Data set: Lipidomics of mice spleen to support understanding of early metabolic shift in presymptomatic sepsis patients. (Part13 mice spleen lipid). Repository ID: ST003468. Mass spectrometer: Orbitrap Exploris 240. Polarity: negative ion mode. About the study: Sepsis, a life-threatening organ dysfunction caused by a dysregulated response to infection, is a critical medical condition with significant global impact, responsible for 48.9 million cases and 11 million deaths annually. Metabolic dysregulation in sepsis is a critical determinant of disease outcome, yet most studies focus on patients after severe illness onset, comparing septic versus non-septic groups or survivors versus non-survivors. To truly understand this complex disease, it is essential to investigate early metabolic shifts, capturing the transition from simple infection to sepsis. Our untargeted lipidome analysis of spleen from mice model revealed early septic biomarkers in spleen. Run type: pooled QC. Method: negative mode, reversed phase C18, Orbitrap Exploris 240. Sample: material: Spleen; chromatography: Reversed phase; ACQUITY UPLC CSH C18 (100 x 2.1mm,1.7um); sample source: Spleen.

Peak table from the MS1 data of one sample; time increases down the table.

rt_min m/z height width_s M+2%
9.07 790.539 3.1e5 9 -
9.08 461.116 1.5e6 10 26
9.08 507.121 6.8e5 10 -
9.08 203.087 3.7e5 18 -
9.08 1103.249 3.7e5 9 -
9.08 878.486 3.6e5 15 -
9.09 667.141 1.2e6 10 46
9.09 766.539 3.7e5 13 -
9.11 802.127 1.1e6 8 41
9.11 981.116 6.5e5 11 89
9.11 1045.174 5.8e5 12 -
9.11 816.516 4.6e5 16 -
9.11 795.550 3.9e5 29 -
9.11 1101.251 3.0e5 8 -
9.12 846.547 2.4e6 12 -
9.12 908.518 1.4e6 12 -
9.12 801.126 1.2e6 8 -
9.13 977.508 3.9e5 12 -
9.14 1071.167 1.4e6 12 88
9.14 768.531 9.1e5 12 36
9.14 221.025 6.8e5 28 -
9.14 830.522 4.5e5 11 -
9.14 1046.172 4.0e5 11 35
9.15 847.550 1.2e6 12 -
9.15 909.521 6.6e5 12 -
9.15 1043.177 5.8e5 12 -
9.15 914.534 5.5e5 13 -
9.15 862.519 3.8e5 10 -
9.16 976.505 6.4e5 13 -
9.16 1482.091 3.0e5 9 46
9.18 836.518 3.3e5 13 -
9.20 838.559 2.0e6 10 16
9.21 371.066 6.3e5 17 21
9.21 921.150 3.6e5 9 69
9.23 814.596 6.0e5 12 16
9.25 210.950 8.7e5 66 -
9.26 256.955 7.3e5 56 -
9.26 1037.120 3.6e5 8 76
9.28 219.845 4.9e5 14 -
9.28 221.842 3.1e5 14 -
9.30 493.242 4.2e5 24 -
9.32 249.978 1.4e6 3 -
9.32 235.926 8.9e5 3 -
9.32 1041.125 8.1e5 16 -
9.32 239.949 6.8e5 3 -
9.32 1043.119 6.7e5 10 32
9.32 225.897 4.4e5 3 -
9.32 215.868 4.1e5 11 -
9.32 1032.091 4.0e5 12 -
9.32 1030.092 3.4e5 11 -
9.32 229.921 3.0e5 9 -
9.32 207.837 3.0e5 12 -
9.32 205.840 2.9e5 12 -
9.32 217.866 2.9e5 9 -
9.34 299.002 3.8e5 25 -
9.38 877.214 8.2e5 24 -
9.38 879.214 6.0e5 20 -
9.38 1199.120 3.8e5 10 95
9.41 698.513 1.1e6 10 12
9.42 872.563 1.9e6 14 14
9.42 934.533 9.9e5 14 -
9.42 724.528 8.1e5 12 -
9.42 1091.123 4.9e5 10 -
9.43 1002.520 5.7e5 14 -
9.43 940.549 5.1e5 14 -
9.44 1025.203 5.7e5 10 -
9.44 856.538 3.3e5 13 -
9.45 794.547 6.8e5 13 -
9.45 995.076 6.1e5 10 -
9.45 935.537 5.7e5 14 -
9.45 821.565 3.1e5 15 -
9.46 993.166 5.2e5 12 -
9.46 975.264 3.4e5 11 -
9.47 991.167 1.4e6 12 -
9.47 1012.196 3.4e5 10 45
9.47 1011.195 3.2e5 12 -
9.47 1032.120 2.9e5 11 -
9.48 1024.199 2.0e6 15 -
9.48 1009.123 1.2e6 15 -
9.48 745.117 8.3e5 9 -
9.48 655.068 7.7e5 12 48
9.48 984.134 7.6e5 15 -
9.48 966.202 6.0e5 21 -
9.48 1043.180 4.3e5 11 79
9.48 796.547 3.0e5 14 -
9.50 933.214 8.4e5 12 105
9.50 889.251 5.8e5 9 59
9.50 463.113 4.0e5 23 -
9.52 1006.124 2.7e6 15 78
9.52 980.130 2.2e6 14 103
9.52 863.163 2.1e6 9 61
9.52 990.166 1.9e6 12 -
9.52 974.104 1.3e6 14 -
9.52 992.165 1.1e6 12 -
9.52 964.074 7.5e5 12 -
9.52 747.115 4.5e5 11 -
9.52 1011.122 3.3e5 17 -
9.52 994.170 3.1e5 10 -
9.53 889.197 2.3e6 10 78
9.53 962.079 9.5e5 11 -
9.53 667.141 4.9e5 10 -
9.53 1004.218 2.9e5 11 -
9.54 202.079 1.4e6 18 -
9.54 849.110 4.7e5 8 68
9.54 203.087 4.5e5 17 -
9.54 937.207 3.3e5 11 -
9.55 970.108 2.3e6 14 -
9.55 973.106 1.8e6 13 -
9.55 970.203 1.7e6 12 72
9.55 875.145 1.7e6 9 73
9.55 975.104 7.6e5 14 20
9.55 1010.123 6.7e5 16 -
9.55 462.117 6.2e5 23 -
9.55 760.529 3.9e5 7 -
9.55 579.070 3.1e5 14 -
9.56 921.150 2.2e6 9 77
9.56 996.094 2.0e6 14 -
9.56 802.127 1.4e6 12 -
9.56 750.543 1.3e6 12 18
9.56 963.075 6.5e5 10 -
9.56 965.071 4.1e5 9 30
9.57 998.094 2.2e6 12 45
9.57 981.226 1.6e6 11 87
9.57 960.078 7.2e5 10 -
9.58 972.106 2.6e6 14 -
9.58 977.171 1.8e6 13 -
9.58 971.109 1.6e6 14 -
9.58 774.544 6.5e5 12 -
9.59 801.127 1.8e6 12 -
9.59 595.100 1.5e6 11 -
9.59 1019.200 6.6e5 10 -
9.59 1017.203 5.3e5 9 -
9.59 1051.194 3.9e5 7 71
9.60 1070.114 5.5e5 8 101
9.62 1080.144 5.8e5 10 -
9.62 597.100 5.1e5 12 -
9.64 1095.219 8.1e5 9 87
9.65 788.544 2.4e6 12 -
9.65 766.539 1.7e6 10 15
9.65 1020.199 4.3e5 10 -
9.66 572.481 1.5e6 8 39
9.67 599.500 7.7e5 8 12
9.67 671.398 4.3e5 8 32
9.68 650.497 8.5e5 7 11
9.68 661.370 3.3e5 8 -
9.68 299.002 2.9e5 43 -
9.68 681.427 2.9e5 7 -
9.71 743.139 1.9e6 10 55
9.71 995.075 7.7e5 13 -
9.71 493.242 3.2e5 43 -
9.72 206.973 2.9e6 42 2
9.72 1013.089 1.9e6 8 94
9.72 461.116 1.5e6 23 -
9.72 297.047 1.1e6 17 -
9.72 877.215 8.4e5 11 75
9.72 858.526 7.2e5 12 24
9.72 789.144 6.7e5 10 60
9.72 984.549 6.2e5 12 23
9.72 445.085 4.6e5 12 -
9.72 844.563 4.0e5 11 -
9.72 1247.103 3.1e5 11 108
9.73 1131.134 3.4e5 12 94
9.73 941.209 3.1e5 12 -
9.73 990.566 3.0e5 11 -
9.74 922.578 1.1e6 12 18
9.74 1050.150 4.9e5 13 74
9.74 920.497 4.8e5 11 -
9.74 1052.536 3.3e5 12 -
9.75 967.181 7.1e5 14 -
9.75 507.121 5.8e5 11 25
9.75 221.025 4.9e5 41 -
9.75 857.600 4.4e5 11 -
9.75 943.203 3.5e5 8 -
9.77 593.122 1.3e6 12 29
9.78 832.597 5.6e5 15 -
9.79 999.075 4.3e5 13 -
9.80 898.578 3.6e5 13 -
9.82 992.074 7.1e5 9 85
9.83 963.119 1.9e6 9 75
9.83 977.152 1.2e6 10 72
9.83 1037.120 1.1e6 11 89
9.83 1057.043 7.2e5 10 -
9.83 1000.073 3.0e5 10 -
9.84 880.607 1.3e6 12 18
9.84 1029.159 1.0e6 11 21
9.84 982.044 8.4e5 9 102
9.86 1056.043 8.8e5 10 -
9.86 1058.042 8.4e5 11 37
9.86 690.508 4.9e5 9 -
9.86 1030.092 3.1e5 24 -
9.87 1028.160 1.8e6 10 -
9.87 1048.012 1.3e6 9 60
9.87 1046.013 9.8e5 9 -
9.87 966.111 9.0e5 13 -
9.87 986.044 7.3e5 10 99
9.87 1032.091 4.1e5 27 67
9.87 1043.120 3.9e5 21 -
9.87 1037.981 3.8e5 9 72
9.88 1139.154 6.8e5 10 101
9.88 1090.161 5.5e5 7 -
9.88 1063.135 5.4e5 10 -
9.88 1088.148 5.2e5 7 -
9.91 1061.137 4.5e5 9 -
9.91 1113.135 3.6e5 9 81
9.92 967.108 6.4e5 12 -
9.92 1089.161 5.4e5 7 -
9.92 1142.154 4.1e5 11 -
9.92 1091.161 3.1e5 8 -
9.92 1162.054 2.8e5 9 -
9.93 968.103 6.9e5 11 47
9.93 958.070 3.6e5 9 63
9.93 736.528 3.2e5 12 -
9.93 976.133 3.2e5 9 -
9.93 1198.029 3.1e5 11 81
9.94 947.179 6.1e5 18 75
9.94 221.842 4.0e5 31 -
9.96 219.845 6.2e5 31 -
9.96 793.554 4.6e5 22 -
9.96 207.837 3.5e5 16 -
9.96 205.840 3.4e5 18 -
10.02 1088.125 3.3e5 10 -
10.03 1097.198 1.7e6 10 94
10.03 1082.119 1.2e6 9 78
10.03 1054.169 9.8e5 16 -
10.03 1057.166 3.0e5 14 -
10.04 1021.183 2.9e6 10 50
10.04 748.528 8.0e5 12 -
10.05 1019.182 2.1e6 10 -
10.05 1046.200 8.0e5 10 88
10.06 1053.168 1.0e6 16 -
10.06 977.175 3.4e5 8 71
10.06 1006.119 3.0e5 9 -
10.07 983.205 2.6e6 14 79
10.07 766.539 2.8e5 10 -
10.08 743.139 2.8e6 12 57
10.09 943.185 4.6e5 12 105
10.10 1074.093 1.5e6 16 -
10.10 1072.095 1.4e6 16 -
10.10 1036.118 9.0e5 9 -
10.10 1077.091 4.6e5 14 16
10.10 724.528 4.3e5 10 -
10.11 1029.193 1.0e6 4 -
10.11 1091.062 5.3e5 12 -
10.11 1129.036 4.1e5 12 -
10.12 595.101 2.0e6 10 40
10.12 817.158 9.4e5 10 65
10.12 946.183 3.3e5 11 -
10.12 908.208 3.1e5 10 -
10.14 1007.165 2.8e6 10 85
10.14 1001.172 1.3e6 9 -
10.14 1102.087 1.2e6 10 50
10.14 1073.095 1.1e6 16 -
10.14 1079.189 8.4e5 10 91
10.14 1011.203 7.8e5 10 -
10.14 921.150 5.8e5 8 77
10.14 727.107 4.2e5 10 50
10.14 1126.035 3.1e5 11 -
10.15 1003.170 1.4e6 10 51
10.15 1100.089 1.0e6 10 -
10.15 1012.208 1.0e6 8 51
10.15 1037.119 9.3e5 10 61
10.15 1138.064 8.5e5 12 66
10.15 1092.058 8.1e5 13 68
10.15 1076.092 7.7e5 16 -
10.15 1136.064 6.8e5 12 -
10.15 960.549 5.2e5 12 20
10.15 1090.060 5.1e5 12 -
10.15 1130.031 4.1e5 12 -
10.15 820.562 3.0e5 12 -
10.15 939.160 2.8e5 8 62
10.16 717.527 9.3e5 15 -
10.16 1127.166 6.9e5 10 92
10.16 1031.187 5.7e5 7 45
10.16 1128.036 5.5e5 12 -
10.17 898.578 8.6e5 12 -
10.17 1028.535 3.3e5 10 -
10.21 716.523 2.0e6 16 -
10.21 857.610 4.2e5 18 -
10.24 856.606 8.1e5 19 -
10.24 1063.137 7.8e5 8 54
10.26 953.122 1.9e6 14 84
10.26 1088.156 7.2e5 6 94
10.26 1061.138 6.2e5 9 -
10.27 1198.030 1.1e6 7 66
10.27 1196.031 7.0e5 7 -
10.27 1139.154 6.4e5 10 99
10.27 1187.135 6.4e5 9 92
10.27 1208.059 5.5e5 8 49
10.27 1206.061 4.5e5 8 -
10.28 935.111 7.9e5 12 -
10.28 1188.001 3.6e5 6 79
10.29 1062.138 5.7e5 8 -
10.31 936.111 1.0e6 10 72
10.31 926.082 6.8e5 5 106
10.31 918.051 3.3e5 4 59
10.32 917.186 1.1e6 5 66
10.32 996.085 7.2e5 8 90
10.32 1006.122 6.9e5 5 66
10.33 977.170 5.3e5 5 61
10.33 903.152 3.3e5 5 -
10.33 904.153 3.0e5 5 46
10.35 944.185 5.5e5 6 -
10.36 945.182 5.6e5 8 -
10.36 943.185 4.7e5 6 -
10.36 972.204 3.2e5 6 -
10.37 304.914 1.0e6 44 -
10.37 736.528 7.1e5 10 -
10.37 995.078 5.8e5 9 -
10.37 1129.112 3.8e5 7 -
10.39 911.205 1.8e6 10 -
10.39 1011.200 1.3e6 8 -
10.39 987.203 5.3e5 7 -
10.39 1128.116 2.9e5 5 -
10.39 440.889 2.9e5 35 -
10.40 461.116 2.6e6 10 -
10.40 889.196 1.0e6 9 -
10.40 463.113 7.8e5 10 -
10.40 1142.084 6.3e5 32 -
10.40 1101.212 5.5e5 25 -
10.40 1072.157 4.4e5 12 -
10.40 1132.129 3.9e5 16 -
10.40 877.212 3.0e5 4 -
10.41 673.097 4.1e5 8 -
10.41 913.203 3.2e5 7 -
10.42 789.144 1.0e6 9 -
10.42 790.145 8.7e5 10 40
10.42 1166.122 7.3e5 18 -
10.42 1031.147 3.6e5 10 -
10.42 1013.091 2.9e5 7 -
10.43 1012.201 1.5e6 8 -
10.43 462.116 1.2e6 8 -
10.43 359.084 4.3e5 7 -
10.43 806.194 3.9e5 3 -
10.43 898.153 3.4e5 8 -
10.44 875.145 1.8e6 8 -
10.44 1026.367 1.4e6 5 -
10.44 1025.367 1.3e6 5 -
10.44 507.121 1.2e6 8 34
10.44 890.197 1.1e6 8 48
10.44 1050.252 9.8e5 10 -
10.44 912.204 7.6e5 10 -
10.44 1014.199 7.5e5 12 -
10.44 1139.239 7.3e5 14 -
10.44 1025.436 7.2e5 5 -
10.44 671.099 6.8e5 12 -
10.44 225.032 6.3e5 9 -
10.44 1120.136 5.4e5 31 -
10.44 1069.144 4.2e5 17 -
10.45 1055.247 1.3e6 12 -
10.45 1071.153 6.3e5 20 -
10.45 1079.170 5.3e5 10 -
10.45 731.176 5.1e5 12 -
10.45 653.088 4.9e5 5 -
10.45 762.565 4.9e5 11 -
10.45 1030.143 4.1e5 8 -
10.45 1091.124 4.0e5 7 -
10.45 391.091 3.3e5 10 -
10.46 317.072 7.0e5 7 -
10.46 1029.391 5.1e5 7 -
10.46 201.071 4.9e5 9 -
10.46 315.058 3.8e5 13 -
10.46 1151.130 3.8e5 7 -
10.46 1235.145 3.0e5 6 -
10.47 203.087 2.0e6 12 -
10.47 896.496 1.7e6 10 -
10.47 1060.232 8.6e5 10 61
10.47 965.487 6.3e5 10 -
10.47 1165.123 5.6e5 24 -
10.47 1031.164 3.7e5 7 -
10.47 1108.175 3.6e5 8 -
10.47 1237.144 3.5e5 12 -
10.48 1094.241 2.9e6 14 -
10.48 834.526 2.5e6 11 -
10.48 299.044 1.3e6 9 -
10.48 1138.246 7.4e5 14 -
10.48 1147.198 6.0e5 9 -
10.48 256.318 5.6e5 10 -
10.48 1167.121 5.6e5 20 -
10.48 256.817 5.5e5 11 -
10.48 256.568 5.2e5 10 -
10.48 1123.138 4.7e5 10 -
10.48 1032.470 4.6e5 14 -
10.48 227.493 4.5e5 8 -
10.48 1063.228 4.2e5 10 -
10.48 1122.137 4.0e5 10 -
10.48 864.506 4.0e5 11 -
10.48 256.559 3.7e5 7 -
10.48 243.053 3.6e5 7 -
10.48 1058.236 3.0e5 12 -
10.49 1033.246 2.3e6 11 -
10.49 203.082 8.8e5 9 -
10.49 1026.069 7.3e5 6 -
10.49 1081.171 7.0e5 11 -
10.49 1128.165 6.7e5 6 -
10.49 1086.248 5.6e5 10 87
10.49 1048.237 4.8e5 14 -
10.49 1133.130 3.8e5 14 -
10.49 257.067 2.9e5 10 -
10.50 1021.219 2.6e6 14 -
10.50 298.047 2.0e6 11 -
